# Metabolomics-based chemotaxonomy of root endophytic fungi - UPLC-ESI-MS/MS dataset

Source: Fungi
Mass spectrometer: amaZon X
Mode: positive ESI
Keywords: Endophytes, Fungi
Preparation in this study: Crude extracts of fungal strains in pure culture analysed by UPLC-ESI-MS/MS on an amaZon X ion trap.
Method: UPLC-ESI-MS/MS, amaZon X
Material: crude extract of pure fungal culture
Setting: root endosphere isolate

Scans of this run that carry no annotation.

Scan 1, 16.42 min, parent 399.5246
          mz    Abundance
=========================
    300.1394          999
    147.0305          430
    217.0198          405
    296.1977          378
    381.2397          337
    354.9359          225
    375.9959          157
    367.0219          146
    147.1722          130
    284.8973          126
    256.2214          126
    271.1302          117
    308.7406          111
    286.2930          110
    359.1779          109
    352.0747          108
    356.2186          105
    365.1779          102
    191.0072          100
    202.1098          100
    350.1817           98
    330.1959           95
    244.0456           95
    383.0915           95
    241.9590           93
    318.8039           88
    284.1155           87
    376.8344           83

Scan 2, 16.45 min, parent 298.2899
          mz    Abundance
=========================
    242.0522          999
    254.1304          887
    186.0180          860
    250.0959          803
    185.8346          743
    172.8636          729
    256.2839          652
    279.0397          603
    113.1176          565
    142.0203          472
    255.2303          470
    238.1895          464
    280.2356          450
    278.0220          432
    202.0824          398
    111.0951          390
    179.0530          380
    288.0850          371
    269.1786          343
    237.0530          342
    257.1471          340
    233.2048          320
    239.1483          320
    253.0532          318
    195.0530          302
    153.1445          301
    173.9280          253
    212.2407          243

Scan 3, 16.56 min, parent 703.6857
          mz    Abundance
=========================
    569.3363          999
    419.1755          996
    570.2863          465
    263.0896          145
    301.1473          141
    578.3863          138
    436.1472          125
    577.1547          122
    503.1979          120
    313.3344          116
    391.0222          113
    693.8035          107
    573.2324          105
    685.4927          102
    643.3221           99
    685.2095           98
    391.3114           94
    469.1783           86
    364.0843           86
    570.8970           85
    566.1788           84
    701.6131           80
    420.1114           79
    377.0222           75
    655.3210           73
    347.1472           70
    560.3671           68
    420.3406           68

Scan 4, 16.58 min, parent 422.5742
          mz    Abundance
=========================
    336.2332          999
    134.1179          595
    337.1700          325
    148.0779          173
    296.1952          145
    322.2026          113
    338.2792          105
    135.1171           76
    195.0892           62
    351.1104           55
    323.2361           50
    350.2546           44
    405.0970           39
    297.2077           36
    352.0865           35
    308.1110           30
    169.9784           29
    274.1905           27
    377.2790           26
    239.0622           25
    406.2281           25
    339.2350           24
    120.0829           23
    279.1078           23
    196.0347           22
    266.1249           21
    377.0636           21
    404.2407           21

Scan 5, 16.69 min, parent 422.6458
          mz    Abundance
=========================
    336.1917          999
    337.2146          353
    134.0779          335
    350.2465          105
    322.2012           93
    296.2044           90
    148.1108           78
    338.2735           60
    135.1226           55
    351.2432           49
    323.2230           30
    352.1703           26
    195.0893           26
    252.1422           26
    308.1635           24

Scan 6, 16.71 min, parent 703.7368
          mz    Abundance
=========================
    339.3123          999
    530.2726          984
    577.2686          880
    313.3372          691
    350.0834          665
    685.4130          624
    561.3047          619
    477.3501          597
    337.2095          510
    569.2431          485
    498.8971          465
    354.9225          463
    650.3704          420
    531.3286          412
    340.2410          410
    579.4595          400
    648.3065          394
    531.0842          389
    645.1863          388
    399.4282          383
    425.1544          383
    649.2432          375
    569.9282          375
    383.0844          374
    311.2565          366
    368.1468          363
    447.3287          344
    625.3345          338

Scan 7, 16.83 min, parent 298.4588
          mz    Abundance
=========================
    242.0332          999
    142.0006          412
    282.9907          382
    196.9237          332
    236.7540          321
    253.0157          292
    278.9220          277
    185.9867          224
    254.1807          211
    280.2327          211
    221.2091          201
    280.9730          198
    112.0844          194
    267.9593          190
    224.9594          188
    243.0220          175
    251.9904          166
    165.1468          116

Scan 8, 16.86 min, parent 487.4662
          mz    Abundance
=========================
    305.0919          999
    345.1180          522
    360.0558          383
    339.1584          320
    305.2333          308
    337.1639          282
    295.0657          277
    477.3000          241
    324.1783          230
    445.2425          229
    306.0616          219
    287.1292          189
    443.3741          187
    359.0994          185
    371.0317          182
    471.2109          176
    444.9967          175
    186.9905          164
    476.7151          164
    197.0544          150
    316.0960          146
    277.9613          138
    314.1739          127
    341.1649          126
    343.1751          120
    353.0169          112
    463.0535          111
    283.1781          111

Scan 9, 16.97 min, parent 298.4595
          mz    Abundance
=========================
    242.0547          999
    207.1045          508
    209.9611          486
    279.0402          418
    252.1687          410
    256.1864          337
    229.0532          314
    253.7717          285
    186.0421          276
    239.0863          266
    212.9902          202
    100.0246          200
    176.9282          180
    138.9597          178
    281.0221          171
    197.2404          169
    210.9592          161
    250.9594          152
    215.1155          146
    254.1508          145

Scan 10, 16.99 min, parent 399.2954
          mz    Abundance
=========================
    300.1024          999
    296.2370          544
    216.9914          538
    356.1451          283
    382.2618          262
    341.3664          243
    311.3095          230
    380.9707          216
    387.0403          193
    147.1048          186
    218.0431          170
    271.1156          165
    342.7104          164
    282.1156          163
    383.2556          161
    252.2404          152
    297.1245          151
    312.1671          147
    397.4104          144
    375.3351          139
    380.2091          139
    162.0217          138
    314.1548          131
    354.1785          120
    129.0218          118
    298.2013          115
    369.1987          113
    311.8638          112

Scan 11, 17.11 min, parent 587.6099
          mz    Abundance
=========================
    530.2329          999
    531.2609          581
    474.2282          340
    335.2064          235
    530.4482          143
    336.1011          143
    475.2067          132
    465.8657          101
    543.2980           83
    570.4492           62
    457.1155           50
    279.0531           48
    531.7235           47
    391.2718           47
    258.7424           45
    578.7159           42
    418.1780           40
    462.9922           33
    501.9593           31
    337.1675           30
    446.2719           30
    571.4539           29
    398.3343           29
    393.2717           29
    314.8968           28
    350.9309           28
    257.9906           27
    552.9280           27

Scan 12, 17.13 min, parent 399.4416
          mz    Abundance
=========================
    300.1046          999
    296.3544          958
    216.9860          864
    147.1177          602
    381.2059          573
    297.1979          474
    382.3311          389
    311.1761          357
    132.1237          332
    383.4350          318
    354.1061          288
    288.2721          282
    202.2483          268
    380.3249          264
    344.0817          263
    327.3586          253
    371.1237          239
    352.1155          230
    267.1537          228
    340.1216          213
    244.0770          212
    357.0980          209
    383.0969          197
    368.1169          197
    393.8976          195
    184.1779          190
    298.3344          185
    235.1204          181

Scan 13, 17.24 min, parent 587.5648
          mz    Abundance
=========================
    474.2504          999
    530.2704          837
    531.2523          602
    475.2853          400
    393.1187          390
    498.2407          376
    563.8009          275
    415.1157          259
    401.2719          232
    519.3429          229
    283.3016          224
    576.7408          223
    410.1779          218
    553.0940          218
    559.2295          216
    335.0662          215
    458.2094          212
    460.8033          210
    227.2405          205
    571.3263          204
    541.2687          202
    552.4297          198
    519.4939          186
    543.4553          163
    281.2628          160
    565.2096          157
    540.2094          144
    309.2093          139

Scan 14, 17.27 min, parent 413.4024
          mz    Abundance
=========================
    258.9411          999
    301.0555          941
    411.3568          483
    396.0711          476
    246.9851          453
    244.9453          445
    385.1325          433
    315.0267          331
    254.9691          320
    273.0071          307
    217.0161          306
    395.3535          299
    371.0846          271
    396.4025          262
    286.9196          260
    237.1139          239
    232.9023          224
    188.9778          219
    368.1324          219
    299.1101          212
    376.2922          188
    341.2303          184
    234.9107          180
    404.2092          178
    353.0350          177
    212.9125          167
    339.0941          157
    312.0571          153

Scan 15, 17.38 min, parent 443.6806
          mz    Abundance
=========================
    261.0726          999
    427.2630          483
    337.0872          434
    318.1122          263
    262.1243          233
    244.0517          218
    303.1692          215
    428.9973          210
    425.2276          206
    389.1590          203
    414.1649          192
    342.2115          165
    315.0806          158
    368.9242          153
    426.8624          153
    426.2583          147
    165.0688          143
    302.2039          143
    252.0532          141
    374.2993          135
    386.2220          123
    337.9651          123
    435.8058          121
    228.9671          119
    339.3449          118
    286.0532          116
    359.1661          115
    333.2644          115

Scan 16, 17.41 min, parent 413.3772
          mz    Abundance
=========================
    301.0578          999
    258.9846          947
    244.9780          714
    397.0487          505
    272.9672          470
    286.9598          399
    385.1745          392
    394.3020          392
    232.9478          313
    343.0933          285
    369.0845          267
    384.0277          251
    246.9421          250
    395.2501          244
    314.9940          232
    411.3258          227
    216.9331          214
    315.9737          204
    147.0635          201
    371.1148          198
    187.0094          189
    273.1375          180
    301.8356          170
    344.0453          156
    242.8655          150
    217.1475          149
    159.1299          140
    240.8908          139

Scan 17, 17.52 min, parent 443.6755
          mz    Abundance
=========================
    261.0658          999
    374.1850          878
    318.1415          839
    344.0786          801
    428.9634          767
    389.2679          745
    427.2412          619
    315.1526          599
    402.8245          587
    302.0470          562
    388.3571          482
    337.1286          477
    329.1831          450
    369.0876          437
    255.0163          394
    277.1788          380
    426.2940          359
    270.9966          354
    333.1125          349
    172.9038          343
    262.0587          327
    367.2241          327
    188.9244          298
    276.0844          291
    340.1782          288
    415.1889          285
    287.1276          283
    328.2094          277

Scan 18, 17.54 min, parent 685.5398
          mz    Abundance
=========================
    429.0129          999
    429.9911          350
    355.0410          233
    430.9501          193
    356.0104           87
    268.9316           78
    357.0081           51
    359.9495           49
    428.4833           40
    444.9425           36
    358.9332           35
    374.9221           33
    515.3981           31
    270.9319           27
    360.9323           26
    342.9138           23

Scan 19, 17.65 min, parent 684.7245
          mz    Abundance
=========================
    428.9916          999
    429.9906          378
    354.9818          266
    431.0001          147
    358.9808           74
    428.5211           43
    360.0739           42
    268.9579           33
    355.9738           32
    393.7080           29
    374.2494           26
    361.0027           24
    428.2318           23
    373.6562           23
    357.0819           22
    324.8940           21
    376.2023           21
    375.0563           20

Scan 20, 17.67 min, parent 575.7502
          mz    Abundance
=========================
    559.2509          999
    558.3630          967
    393.1293          929
    529.1075          890
    313.1785          871
    291.0970          724
    319.1154          652
    468.2261          629
    235.0644          627
    436.3601          584
    495.9386          583
    437.4612          576
    236.1688          560
    403.2070          552
    237.1776          542
    239.0857          539
    492.8043          512
    550.7159          487
    314.3157          482
    263.1895          479
    405.1427          475
    529.2972          455
    195.0353          453
    530.9221          434
    159.1056          430
    552.1813          405
    531.3100          400
    533.4155          372

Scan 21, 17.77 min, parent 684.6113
          mz    Abundance
=========================
    429.0063          999
    429.9732          381
    355.0067          233
    430.9969          138
    355.9999           86
    358.9427           73
    268.9814           53
    357.0335           39
    359.9408           37
    361.3924           36
    360.2482           34
    324.9982           27
    393.4411           26
    374.4040           24
    376.2300           23
    452.4594           22
    393.0110           22
    375.0083           22
    361.9563           22
    394.6519           20

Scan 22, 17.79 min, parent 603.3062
          mz    Abundance
=========================
    339.2275          999
    265.1392          975
    585.4413          685
    503.4214          659
    247.2147          603
    527.4000          568
    529.4470          567
    341.2052          551
    580.1400          475
    283.0847          460
    561.3032          451
    572.6165          412
    581.3828          407
    509.4048          398
    578.6178          387
    479.3969          363
    535.3050          357
    583.4091          333
    582.0454          331
    297.1008          328
    545.4711          326
    427.2982          321
    528.4650          318
    534.1952          311
    265.2856          299
    245.2719          299
    384.2405          299
    508.3343          285

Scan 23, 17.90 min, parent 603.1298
          mz    Abundance
=========================
    586.2562          999
    585.1087          854
    545.4561          836
    339.1740          779
    509.4642          673
    265.2013          668
    247.2328          634
    527.3563          634
    319.2611          592
    529.4080          536
    321.1650          525
    574.7858          460
    445.2593          451
    337.2430          446
    559.3029          394
    578.6765          380
    556.0226          378
    273.2717          372
    584.0458          367
    263.2828          364
    248.2009          357
    341.2360          343
    561.9158          336
    527.8523          332
    531.6174          327
    462.4119          324
    601.3066          310
    303.2561          310

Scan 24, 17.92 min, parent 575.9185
          mz    Abundance
=========================
    313.3441          999
    554.5107          633
    556.9458          495
    529.0959          459
    565.6318          457
    339.2416          450
    319.1765          358
    551.2719          337
    405.2041          336
    553.1542          335
    395.2039          333
    531.2252          329
    552.3534          327
    265.2679          323
    571.9721          316
    471.4000          288
    558.4659          285
    263.1193          278
    468.1098          249
    235.1404          246
    444.0855          239
    526.2120          234
    245.1830          232
    568.9949          228
    544.4598          223
    523.9995          217
    314.1985          215
    467.2733          207

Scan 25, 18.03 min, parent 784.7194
          mz    Abundance
=========================
    527.2683          999
    501.2555          841
    529.3269          446
    599.4009          397
    502.2893          378
    766.3212          378
    765.2039          279
    772.9597          276
    767.3553          269
    763.4619          256
    765.6356          252
    600.5026          246
    467.3356          244
    760.0268          234
    737.8693          231
    614.4100          230
    499.2881          227
    603.4979          215
    675.3109          212
    471.7719          210
    736.3809          208
    601.5116          204
    764.3676          203
    696.5850          203
    528.3057          196
    635.5220          185
    457.2095          183
    489.4328          182

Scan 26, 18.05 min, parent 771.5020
          mz    Abundance
=========================
    489.2646          999
    515.3358          926
    599.3820          465
    697.2086          335
    752.3463          295
    516.2719          277
    513.1503          249
    514.3401          238
    753.5686          237
    751.4149          235
    764.0226          191
    597.3754          189
    490.2962          184
    577.5093          175
    733.2068          170
    724.1292          170
    600.4171          156
    578.4495          135
    635.4283          123
    513.3601          122
    754.6637          119
    744.8765          119
    754.3057          118
    736.3253          115
    485.2559          115
    390.9951          113
    487.1176          108
    602.3679          107

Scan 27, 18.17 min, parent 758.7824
          mz    Abundance
=========================
    716.3307          999
    600.6162          728
    475.0851          495
    739.4912          457
    715.2500          349
    502.2543          328
    711.4605          328
    429.0492          320
    657.2724          299
    599.4218          285
    659.4503          280
    501.3732          273
    503.2198          269
    399.2155          266
    714.6940          263
    740.1434          261
    727.2590          258
    738.2615          252
    717.3122          251
    617.5121          246
    657.9285          245
    726.1793          237
    616.8345          233
    685.1168          229
    694.4200          228
    577.3420          227
    742.3582          224
    502.8864          219

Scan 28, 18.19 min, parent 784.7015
          mz    Abundance
=========================
    503.3529          999
    599.4426          921
    761.7337          848
    527.2751          737
    739.6610          723
    765.5193          717
    501.3011          609
    653.4680          546
    529.2615          521
    707.9642          507
    574.4075          506
    765.9951          505
    736.7488          497
    764.4396          489
    465.2406          483
    642.5307          450
    782.2788          428
    737.2853          391
    468.3659          354
    742.3007          338
    467.4577          334
    721.6097          332
    737.0964          326
    747.7820          320
    741.4849          312
    711.5223          310
    749.4299          303
    502.5216          298

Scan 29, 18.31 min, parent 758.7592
          mz    Abundance
=========================
    501.3201          999
    741.3628          731
    739.6141          632
    698.5820          597
    736.6453          557
    744.7095          539
    738.3295          528
    616.3975          451
    755.6125          370
    673.1172          323
    713.9913          310
    594.8730          300
    477.2998          296
    710.1603          294
    602.5536          289
    321.1155          288
    505.3660          286
    690.9281          282
    740.5948          275
    561.3677          273
    718.3253          271
    729.8348          268
    717.6465          265
    757.1346          262
    740.0255          255
    738.9479          254
    660.3358          252
    525.3655          250

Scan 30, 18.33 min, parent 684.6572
          mz    Abundance
=========================
    429.0135          999
    355.0148          275
    429.9654          252
    430.9967          223
    586.4454          112
    359.8421           73
    585.5664           65
    361.8733           59
    374.7346           57
    393.6793           55
    375.8568           50
    620.6685           41
    268.8725           40
    583.6790           39
    360.0417           38
    428.2656           35
    659.6951           35
    225.0222           33
    636.4272           33
    642.5018           33
    302.6910           33
    668.2363           32
    637.1493           31
    355.9244           28
    655.5223           28
    473.1630           27
    629.4908           27
    584.2796           26

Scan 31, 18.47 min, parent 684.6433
          mz    Abundance
=========================
    428.9610          999
    354.9914          249
    429.9625          158
    361.7917          136
    584.6156          100
    586.5576           89
    586.3689           87
    583.4420           83
    635.4810           79
    632.2094           60
    673.9993           57
    665.3348           55
    631.3672           54
    210.1453           54
    268.9302           53
    612.7102           52
    639.5162           51
    645.8058           51
    620.1479           49
    584.4117           48
    430.9518           47
    585.3904           46
    583.6899           46
    676.1848           45
    620.7574           45
    360.7775           44
    666.4391           42
    626.3077           42

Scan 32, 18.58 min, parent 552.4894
          mz    Abundance
=========================
    361.8488          999
    491.8594          350
    493.2046          304
    455.2039          267
    494.9011          266
    490.6957          255
    491.1461          229
    523.4055          225
    489.8190          188
    493.4942          165
    523.7939          164
    492.7631          155
    550.6500          154
    492.1711          139
    494.4479          136
    498.0285          132
    492.5281          123
    509.5072          121
    494.6761          111
    490.1259          110
    499.5627          110
    522.0828          108
    499.1530          107
    510.1167          106
    497.0938          105
    512.3964          101
    453.1527           92
    519.4060           92

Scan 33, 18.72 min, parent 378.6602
          mz    Abundance
=========================
    278.8761          999
    320.8481          257
    269.0070          220
    300.8508          127
    332.7499          123
    240.7577          114
    270.8255          109
    374.6932          104
    298.0980           85
    251.0926           72
    360.7667           63
    345.1790           62
    300.3538           56
    253.1691           55
    269.9088           54
    279.9000           53
    321.8483           53
    171.0072           52
    324.0284           51
    334.0465           49
    318.7935           49
    337.1440           48
    298.8549           48
    377.1375           48
    244.8342           47
    265.0161           47
    256.9971           46
    299.9569           45

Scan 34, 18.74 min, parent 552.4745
          mz    Abundance
=========================
    361.8606          999
    491.8819          251
    523.1580          249
    492.8308          230
    523.6198          223
    490.5353          216
    491.2016          212
    494.9935          204
    533.6549          184
    524.1527          176
    453.2351          171
    359.9009          156
    462.7393          137
    478.1561          129
    492.1716          126
    455.1977          125
    494.0487          121
    496.6792          121
    550.6936          120
    493.4349          116
    499.4703          111
    494.2471          109
    516.0044           99
    492.4243           98
    494.5618           95
    500.0559           90
    510.0290           86
    509.0908           86

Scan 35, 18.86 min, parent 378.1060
          mz    Abundance
=========================
    278.9366          999
    269.0103          469
    320.8855          427
    361.1472          382
    251.0556          367
    298.2270          300
    332.8329          223
    357.2457          219
    321.7332          210
    298.0265          201
    256.9000          165
    157.0442          162
    276.1157          153
    252.1470          142
    240.8027          136
    337.2734          130
    363.0552          128
    304.7365          127
    355.7487          127
    356.8961          122
    374.0543          119
    368.2406          115
    270.8054          113
    315.0154          112
    293.9633          110
    263.9358          100
    358.7724           98
    289.2720           91

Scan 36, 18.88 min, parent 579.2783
          mz    Abundance
=========================
    519.7231          999
    481.1288          730
    474.7093          579
    574.0060          541
    478.9691          535
    536.7184          523
    534.9614          514
    558.0627          501
    556.1162          486
    549.0220          469
    498.4906          450
    570.1785          408
    545.5848          405
    559.5197          389
    565.9595          374
    496.5540          365
    474.0497          358
    516.0841          355
    532.6829          336
    552.6017          329
    506.2096          322
    536.3051          314
    513.0844          299
    557.5282          298
    535.9599          294
    574.8918          294
    471.7404          271
    448.8677          269

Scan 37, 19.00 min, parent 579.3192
          mz    Abundance
=========================
    551.2248          999
    489.8405          908
    534.9060          724
    552.8067          659
    518.4879          639
    576.0513          619
    494.2944          512
    533.3735          494
    514.6270          492
    398.0613          454
    523.4908          453
    539.5319          450
    553.2455          450
    570.7140          418
    565.1780          411
    468.8655          405
    520.5208          388
    561.0085          382
    294.0219          374
    559.1465          370
    576.8826          346
    415.8343          341
    576.3533          325
    422.6785          318
    546.1782          311
    535.6161          301
    511.7725          300
    537.6390          298

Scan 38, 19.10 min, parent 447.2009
          mz    Abundance
=========================
    149.0037          999
    391.1111          549
    260.9276          343
    335.0768          329
    307.1985          290
    375.1468          271
    279.1118          253
    430.1635          246
    306.9443          243
    361.1825          225
    403.3979          197
    141.0206          183
    167.0304          152
    150.0283          132
    407.2097          126
    403.0529          121
    288.8749          111
    373.1751          111
    442.4082          101
    207.0844           98
    374.3054           97
    400.8655           97
    432.8338           87
    427.1157           83
    168.0273           80
    216.9306           77
    283.2406           75
    262.0529           73

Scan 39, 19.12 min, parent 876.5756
          mz    Abundance
=========================
    741.3354          999
    787.3662          900
    833.7098          711
    690.5791          210
    802.2608           92
    429.8849           78
    829.2318           42
    730.2500           30

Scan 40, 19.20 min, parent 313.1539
          mz    Abundance
=========================
    221.2094          999
    294.0533          728
    269.0220          614
    178.0844          588
    309.8655          585
    138.8971          476
    217.0843          474
    125.1128          458
    257.2394          425
    107.0178          395
    151.1161          351
    227.0842          345
    286.0841          331
    137.1152          285
    199.8649          266
    266.8658          249
    130.0837          192
    247.1767          174
    110.0857           64
    183.9863           54
    173.1102           53
    256.2058           47
    219.1658           33
    236.9798           24

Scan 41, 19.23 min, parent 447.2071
          mz    Abundance
=========================
    307.0522          999
    391.0981          818
    335.0671          796
    148.8969          571
    235.0527          473
    444.8990          426
    278.9327          403
    261.0193          303
    390.2094          214
    374.2720          203
    218.0527          202
    328.2802          193
    288.9057          175
    217.0370          174
    430.9273          174
    167.8653          133
    392.0842          132
    427.8968          120
    333.1782           91
    356.0534           87
    278.3120           87
    140.8588           82
    332.3340           82
    166.9593           79
    399.7090           73
    306.7446           71
    288.1156           63
    316.7704           61

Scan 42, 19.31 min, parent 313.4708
          mz    Abundance
=========================
    239.0305          999
    255.9409          828
    139.1375          706
    276.9596          596
    123.0527          559
    296.7441          532
    257.1470          530
    231.2948          492
    251.8654          443
    291.8967          420
    296.0531          420
    111.1200          377
    175.1760          335
    109.0303          323
    311.3342          253
    179.1778          227
    292.8658          205
    248.7412          202
    222.1155          193
    311.8030          181
    165.1147          178
    107.1461          174
    224.8335          105
    121.0724          100
    219.1766           94
    254.9849           44
    137.0735           23

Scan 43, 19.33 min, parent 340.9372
          mz    Abundance
=========================
    322.1076          999
    295.1059          340
    323.0673          319
    277.1537          236
    285.1367          168
    109.0484          161
    249.0385          117
    152.0196          112
    305.9919          109
    267.2123          108
    247.2093          102
    307.1169          100
    293.9102           93
    295.9517           90
    237.9906           75
    111.0832           73
    244.9926           72
    283.0964           68
    311.1758           66
    117.0844           64
    294.9041           62
    279.0018           60
    163.1157           58
    280.1782           57
    145.0216           56
    232.1154           53
    243.2717           51
    249.2518           48
